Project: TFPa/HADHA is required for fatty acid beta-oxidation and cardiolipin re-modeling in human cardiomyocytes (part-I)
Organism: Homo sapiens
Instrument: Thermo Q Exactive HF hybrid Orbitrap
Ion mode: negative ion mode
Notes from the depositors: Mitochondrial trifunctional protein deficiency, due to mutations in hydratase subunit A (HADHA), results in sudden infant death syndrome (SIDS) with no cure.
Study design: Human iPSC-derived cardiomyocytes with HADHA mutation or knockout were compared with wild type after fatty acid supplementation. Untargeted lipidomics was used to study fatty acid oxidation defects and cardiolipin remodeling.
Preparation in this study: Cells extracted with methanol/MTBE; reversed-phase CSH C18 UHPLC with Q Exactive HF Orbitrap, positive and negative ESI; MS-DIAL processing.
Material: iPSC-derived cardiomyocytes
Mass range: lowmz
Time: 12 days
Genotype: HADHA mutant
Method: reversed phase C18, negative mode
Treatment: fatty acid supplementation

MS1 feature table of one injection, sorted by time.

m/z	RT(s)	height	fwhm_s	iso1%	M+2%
176.6638	448	1.7e5	4	-	-
176.9100	448	1.5e5	4	-	-
284.9906	448	1.5e5	3	-	-
786.6289	448	1.4e5	3	-	-
173.4060	448	1.3e5	3	-	-
764.5506	448	1.3e5	4	-	-
212.0968	448	2.0e5	3	-	-
212.0493	448	1.6e5	1	-	-
873.6782	449	2.6e5	5	-	-
114.9351	449	2.2e5	12	-	-
809.6045	449	1.5e5	6	-	-
870.7054	449	1.4e6	5	64	20
212.1329	449	7.4e5	4	-	-
856.6896	449	6.2e5	5	61	23
212.0147	449	4.6e5	2	-	-
239.0593	449	2.0e5	4	-	-
952.7080	449	1.9e5	4	51	-
223.0197	449	1.7e5	5	-	-
780.5827	450	9.6e5	6	67	24
620.5987	450	8.2e5	4	36	12
848.6605	450	2.7e5	5	43	-
165.0401	450	2.4e5	3	-	-
810.6840	450	2.0e5	5	78	-
313.0786	450	1.7e5	2	-	-
291.0074	450	1.6e5	5	-	-
211.2277	451	1.9e5	4	-	-
212.9272	451	1.6e5	10	-	-
116.9273	452	7.4e5	7	-	-
790.6038	452	1.8e5	4	65	-
689.5736	452	2.5e5	5	69	-
640.5815	453	6.5e5	4	44	31
764.5872	453	2.3e5	3	44	-
735.6276	453	1.5e5	5	-	-
212.0155	453	6.6e5	3	-	-
732.6530	453	1.6e5	4	-	-
116.9713	454	2.5e5	19	-	-
212.1338	455	5.3e5	4	-	-
711.6174	456	1.7e5	4	-	-
888.7082	456	1.5e5	4	70	-
212.0174	456	7.9e5	13	10	-
